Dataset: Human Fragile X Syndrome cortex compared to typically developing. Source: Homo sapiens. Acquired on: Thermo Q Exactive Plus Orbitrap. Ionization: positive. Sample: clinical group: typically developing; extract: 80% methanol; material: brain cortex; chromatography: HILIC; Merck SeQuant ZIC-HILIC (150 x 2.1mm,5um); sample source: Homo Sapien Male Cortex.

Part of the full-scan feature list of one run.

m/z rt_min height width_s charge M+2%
274.092 7.83 2.4e6 16 1 -
310.113 7.83 1.6e6 14 1 -
156.077 7.85 4.1e7 7 - -
123.055 7.85 1.3e6 123 - -
332.095 7.85 8.0e5 13 1 -
88.076 7.88 2.5e6 13 - -
336.087 7.88 1.6e6 14 1 -
176.092 7.88 1.6e6 13 - -
292.103 7.88 1.3e6 14 1 -
120.066 7.90 1.8e7 9 1 -
280.092 7.90 2.1e6 27 - -
95.061 7.92 7.9e5 14 - -
258.110 7.95 1.4e8 17 1 1
156.077 7.95 6.0e7 9 1 1
110.072 7.95 2.2e7 13 1 -
102.055 7.95 5.4e6 10 1 -
74.061 7.95 5.0e6 14 - -
104.107 7.95 4.7e6 11 1 -
106.087 7.95 9.9e5 16 - -
93.045 7.95 9.9e5 13 - -
184.073 7.95 8.2e5 14 - -
133.080 7.97 4.2e7 10 - -
133.074 7.97 1.0e7 7 - -
118.086 7.97 6.8e6 20 - -
362.083 7.97 1.1e6 16 - -
178.059 7.97 1.1e6 16 - -
104.107 7.99 4.2e6 20 - -
132.071 8.02 1.0e7 7 - -
348.070 8.02 2.0e6 16 1 -
132.069 8.04 4.0e6 7 - -
389.179 8.04 2.3e6 14 1 -
132.090 8.09 1.9e6 17 - -
132.088 8.09 1.6e6 13 - -
132.064 8.09 1.4e6 17 - -
132.027 8.09 1.2e6 13 - -
132.055 8.09 8.0e5 23 - -
132.126 8.11 1.7e6 21 - -
87.056 8.11 8.1e5 27 - -
133.080 8.14 7.6e7 16 - -
133.074 8.14 1.8e7 21 1 -
132.083 8.14 4.7e6 27 - -
132.093 8.14 3.5e6 7 - -
132.066 8.14 1.8e6 23 - -
132.077 8.18 1.6e9 17 1 -
114.066 8.18 1.6e7 20 - -
115.050 8.18 8.9e5 28 - -
90.055 8.21 3.9e7 14 1 -
263.146 8.21 2.0e7 20 1 -
154.058 8.21 1.2e6 16 - -
136.048 8.21 9.5e5 20 - -
133.080 8.23 7.3e7 14 1 -
132.085 8.23 3.2e6 17 - -
132.067 8.23 2.5e6 21 - -
132.060 8.26 3.0e6 26 - -
132.094 8.28 3.9e6 9 - -
132.028 8.28 1.7e6 21 - -
115.070 8.28 9.1e5 24 - -
132.072 8.30 1.3e7 26 - -
132.081 8.30 9.4e6 11 - -
132.062 8.30 2.5e6 27 - -
132.086 8.30 2.3e6 8 - -
129.066 8.33 1.8e7 8 1 -
133.074 8.33 1.8e7 14 - -
74.097 8.33 2.6e6 16 - -
343.164 8.35 1.0e6 11 - -
132.104 8.35 9.6e5 16 - -
84.045 8.37 4.6e7 7 - -
118.086 8.37 4.8e6 10 - -
126.022 8.37 3.7e6 6 - -
169.058 8.37 2.2e6 14 - -
230.096 8.37 1.8e6 14 - -
101.071 8.40 5.2e6 7 1 -
83.061 8.40 3.6e6 13 - -
130.044 8.40 1.1e6 16 - -
130.055 8.42 1.5e6 13 - -
133.060 8.42 1.3e6 6 - -
131.047 8.42 8.8e5 18 - -
147.076 8.44 2.6e8 17 1 1
261.144 8.44 1.9e6 21 - -
130.050 8.47 2.3e8 17 1 1
84.045 8.47 5.5e7 14 1 -
156.077 8.47 9.4e6 18 - -
110.071 8.47 3.6e6 10 - -
148.073 8.47 2.0e6 14 - -
203.223 8.47 1.4e6 70 - -
146.092 8.49 3.1e6 11 - -
147.081 8.49 1.3e6 16 - -
133.061 8.51 1.7e6 6 - -
104.071 8.54 2.5e7 6 - -
126.022 8.54 1.9e7 14 1 5
190.071 8.54 4.3e6 18 1 -
130.055 8.54 1.5e6 14 - -
87.044 8.56 1.4e7 6 - -
134.045 8.56 1.6e6 6 - -
172.060 8.56 1.3e6 18 1 -
86.060 8.59 2.2e7 10 - -
131.053 8.59 7.9e6 10 - -
118.086 8.59 6.0e6 17 - -
102.055 8.59 2.8e6 14 - -
202.071 8.61 1.8e6 20 - -
88.040 8.61 9.6e5 6 - -
148.060 8.63 4.4e7 7 - -
256.092 8.63 2.2e6 21 1 -
264.119 8.63 2.0e6 18 1 -
133.080 8.68 3.6e6 11 - -
384.115 8.68 8.7e5 23 - -
308.091 8.70 1.2e7 21 1 5
227.114 8.70 3.4e6 21 1 -
87.044 8.73 3.5e7 10 1 -
86.061 8.73 3.0e7 18 1 -
104.071 8.75 8.3e7 20 1 1
105.074 8.75 3.9e6 20 1 -
330.073 8.75 1.4e6 14 - -
98.985 8.80 1.5e6 27 - -
399.144 8.80 8.1e5 17 1 -
262.050 8.85 2.8e6 24 - -
238.045 8.85 1.3e6 20 - -
116.034 8.85 1.3e6 14 - -
198.053 8.85 1.2e6 21 - -
367.139 8.85 9.5e5 14 - -
184.073 8.87 1.3e8 21 1 1
216.063 8.87 7.1e6 21 1 -
148.054 8.87 9.2e5 20 - -
125.000 8.87 8.0e5 20 - -
114.066 8.92 5.6e6 43 - -
106.050 8.92 3.9e6 24 1 -
116.034 8.92 1.6e6 6 - -
86.097 8.92 1.5e6 30 - -
113.071 8.92 1.2e6 8 - -
184.082 8.92 9.3e5 20 - -
184.080 8.92 9.0e5 17 - -
148.065 8.92 8.0e5 23 - -
159.076 8.94 1.6e7 8 - -
178.123 8.94 2.2e6 21 1 -
158.118 8.94 1.3e6 21 - -
148.060 8.96 1.5e8 23 1 1
84.045 8.96 3.3e7 20 1 -
102.055 8.96 1.1e7 23 1 -
149.064 8.96 8.2e6 23 1 -
88.076 8.96 2.5e6 20 - -
285.119 8.96 1.0e6 25 1 -
176.055 8.99 1.8e7 24 1 1
134.045 8.99 1.7e7 24 1 1
158.045 8.99 9.4e6 24 1 -
88.040 8.99 5.1e6 25 1 -
198.037 8.99 2.0e6 24 1 -
118.061 9.01 5.0e6 11 1 -
113.071 9.01 1.9e6 6 1 -
198.085 9.01 9.7e5 18 - -
115.087 9.01 7.8e5 17 - -
159.076 9.03 1.9e7 10 1 -
176.103 9.03 1.7e7 18 1 1
162.076 9.03 1.6e6 18 1 -
156.077 9.06 6.8e7 18 1 -
241.129 9.06 3.3e7 18 1 -
110.072 9.06 1.9e7 20 1 -
223.119 9.06 5.2e6 18 1 -
88.076 9.06 3.0e6 6 - -
224.103 9.06 1.4e6 17 1 -
116.071 9.06 1.2e6 28 - -
93.045 9.06 9.4e5 18 - -
95.061 9.06 8.1e5 18 - -
74.024 9.10 7.8e5 23 - -
489.114 9.13 1.3e6 19 1 -
428.036 9.15 9.7e5 21 1 -
147.076 9.20 4.3e6 10 - -
111.092 9.20 1.3e6 87 - -
185.111 9.20 1.2e6 6 - -
215.154 9.20 8.7e5 7 - -
245.113 9.22 4.5e6 19 1 -
276.119 9.22 1.3e6 19 1 -
232.129 9.27 8.9e6 17 1 -
192.032 9.27 2.6e6 22 1 5
118.086 9.30 6.6e6 33 - -
146.027 9.30 1.3e6 22 1 5
104.107 9.32 1.5e6 6 - -
155.154 9.32 1.3e6 13 - -
215.154 9.32 1.0e6 6 - -
118.086 9.42 5.9e6 13 - -
132.077 9.44 3.5e6 19 - -
191.139 9.44 3.3e6 15 1 -
277.139 9.44 1.3e6 16 1 -
231.098 9.47 1.8e6 20 1 -
241.031 9.49 4.5e6 16 1 9
271.105 9.54 1.2e6 17 1 -
142.026 9.56 3.2e6 19 1 -
247.129 9.64 2.5e6 20 1 -
104.107 9.71 3.4e6 6 - -
118.086 9.73 5.4e6 24 - -
144.982 9.73 7.7e5 13 - -
335.073 9.80 1.8e6 20 1 -
88.022 9.80 1.4e6 14 - -
710.077 9.80 7.9e5 32 - -
74.097 9.83 4.4e6 72 - -
233.113 9.83 4.3e6 19 1 -
134.027 9.83 1.2e6 20 - -
223.075 9.85 1.7e7 20 1 4
88.076 9.85 3.1e6 52 - -
709.934 9.88 1.1e6 26 - -
104.107 9.95 5.5e8 10 1 -
132.102 9.95 1.1e6 114 - -
205.155 10.02 1.4e6 21 1 -
203.052 10.04 5.6e6 13 1 -
105.105 10.04 1.9e6 9 1 -
176.038 10.04 1.5e6 14 - -
104.107 10.09 7.5e8 19 1 -
105.104 10.09 3.4e6 17 1 -
86.097 10.11 8.9e5 23 - -
104.096 10.14 2.2e6 10 - -
104.117 10.14 1.7e6 7 - -
104.071 10.14 1.1e6 10 - -
327.079 10.16 4.9e6 14 1 -
118.086 10.16 3.2e6 19 - -
106.111 10.16 1.7e6 24 - -
104.102 10.16 1.6e6 19 - -
104.114 10.16 1.4e6 11 - -
104.141 10.16 8.2e5 14 - -
343.053 10.18 1.0e6 29 - -
104.104 10.23 3.7e6 7 - -
157.080 10.23 1.6e6 6 - -
104.119 10.23 9.1e5 11 - -
104.119 10.28 1.3e6 17 - -
308.127 10.28 7.9e5 20 1 -
132.077 10.30 7.5e6 6 1 -
88.076 10.30 3.0e6 20 - -
104.111 10.30 2.9e6 11 - -
364.065 10.30 8.1e5 21 - -
427.095 10.35 3.5e6 21 - -
350.155 10.35 2.2e6 19 1 -
305.098 10.37 1.1e7 20 1 2
148.060 10.37 6.2e6 24 1 -
366.150 10.37 4.7e6 19 1 3
631.170 10.37 9.1e5 21 1 -
175.144 10.40 3.6e6 19 1 -
277.103 10.45 1.5e6 26 1 -
203.150 10.57 8.9e6 20 1 -
118.086 10.66 6.1e6 38 - -
104.107 10.96 1.0e7 15 - -
118.086 10.96 6.3e6 18 - -
118.086 11.18 5.4e6 22 - -
933.775 11.32 8.7e5 26 - -
189.160 11.35 2.0e6 20 1 -
933.720 11.35 8.1e5 20 - -
133.097 11.47 7.2e6 7 1 -
104.107 11.47 4.0e6 10 - -
157.079 11.47 1.9e6 9 - -
215.154 11.47 9.6e5 7 - -
144.982 11.47 9.3e5 6 - -
185.111 11.47 8.3e5 9 - -
116.071 11.54 7.9e6 22 1 -
133.097 11.54 7.7e6 13 1 -
115.087 11.54 2.3e6 22 - -
712.605 11.59 8.8e5 13 - -
691.042 11.59 7.9e5 13 - -
735.689 11.61 9.3e5 9 - -
735.657 11.61 8.7e5 10 - -
670.746 11.66 1.2e6 6 - -
189.135 11.81 1.0e6 19 - -
161.128 11.83 5.5e6 12 1 -
118.086 11.83 4.4e6 9 - -
144.102 11.83 2.7e6 23 1 -
161.128 11.90 5.9e6 13 1 -
84.081 12.44 7.5e6 7 - -
147.113 12.54 3.8e7 10 - -
118.086 12.54 6.1e6 42 - -
232.165 12.54 5.2e6 20 1 -
88.076 12.54 3.4e6 135 - -
246.181 12.54 2.5e6 22 1 -
344.059 12.58 1.2e6 19 - -
191.103 12.61 1.6e6 22 1 -
129.102 12.61 1.6e6 23 1 -
147.113 12.63 4.4e7 9 1 -
130.086 12.63 3.0e7 17 1 -
84.081 12.63 1.4e7 20 1 -
322.077 12.63 2.6e6 19 1 3
148.116 12.66 3.0e6 22 1 -
358.200 12.66 9.6e5 23 1 -
118.086 12.68 6.0e6 9 - -
183.078 12.68 2.9e6 114 - -
169.095 12.70 1.4e6 30 - -
175.119 12.80 3.2e6 4 - -
255.097 12.80 8.8e5 39 1 -
123.055 12.82 3.0e6 112 - -
175.119 13.04 6.7e7 10 - -
137.071 13.07 8.2e6 28 1 -
118.086 13.07 6.9e6 35 - -
88.076 13.16 3.9e6 64 - -
113.108 13.16 2.2e6 235 - -
175.119 13.19 9.0e7 9 1 -
219.109 13.21 1.5e6 20 - -
386.206 13.21 8.9e5 23 1 -
158.092 13.24 1.5e6 29 1 -
176.116 13.24 1.4e6 30 1 -
130.098 13.24 1.2e6 29 - -
197.101 13.24 1.1e6 25 1 -
175.111 13.26 8.5e5 23 - -
74.097 13.38 4.6e6 189 - -
113.108 13.57 2.2e6 36 - -
119.086 13.57 7.9e5 284 - -
118.086 13.60 6.3e6 45 - -
189.135 13.74 2.0e6 23 1 -
157.079 13.82 1.7e6 25 - -
215.154 13.82 7.9e5 6 - -
119.086 13.84 8.4e5 31 - -
74.097 13.92 4.3e6 9 - -
88.076 13.96 3.6e6 10 - -
74.097 14.13 4.0e6 7 - -
88.076 14.18 3.7e6 12 - -
119.086 14.18 7.9e5 18 - -
123.055 14.30 2.1e6 34 - -
88.076 14.38 3.8e6 19 - -
74.097 14.45 4.4e6 19 - -
88.076 14.57 3.8e6 12 - -
113.108 14.57 2.1e6 53 - -
74.097 14.60 4.5e6 16 - -
118.086 14.72 6.0e6 23 - -
123.055 14.79 2.2e6 23 - -
74.097 14.91 4.2e6 6 - -
119.086 14.91 8.7e5 32 - -
74.097 14.99 4.3e6 10 - -
119.086 15.01 8.9e5 13 - -
171.149 15.13 4.1e6 312 - -
149.023 15.13 1.3e6 419 - -
113.108 15.23 2.2e6 25 - -
119.086 15.23 7.9e5 6 - -
88.076 15.30 4.0e6 42 - -
123.055 15.38 2.2e6 19 - -
118.086 15.43 6.6e6 41 - -
113.108 15.43 2.2e6 16 - -
74.097 15.45 4.9e6 29 - -
119.086 15.62 8.4e5 13 - -
74.097 15.69 4.1e6 12 - -
119.086 15.74 8.6e5 22 - -
74.097 15.77 4.7e6 38 - -
88.076 15.77 4.2e6 10 - -
123.055 15.77 2.2e6 16 - -
113.108 15.82 2.3e6 25 - -
171.149 15.99 4.2e6 34 - -
123.055 15.99 2.2e6 13 - -
123.055 16.06 2.3e6 9 - -
88.076 16.08 4.1e6 25 - -
119.086 16.11 8.8e5 9 - -
119.086 16.28 9.1e5 10 - -
149.023 16.30 1.3e6 61 - -
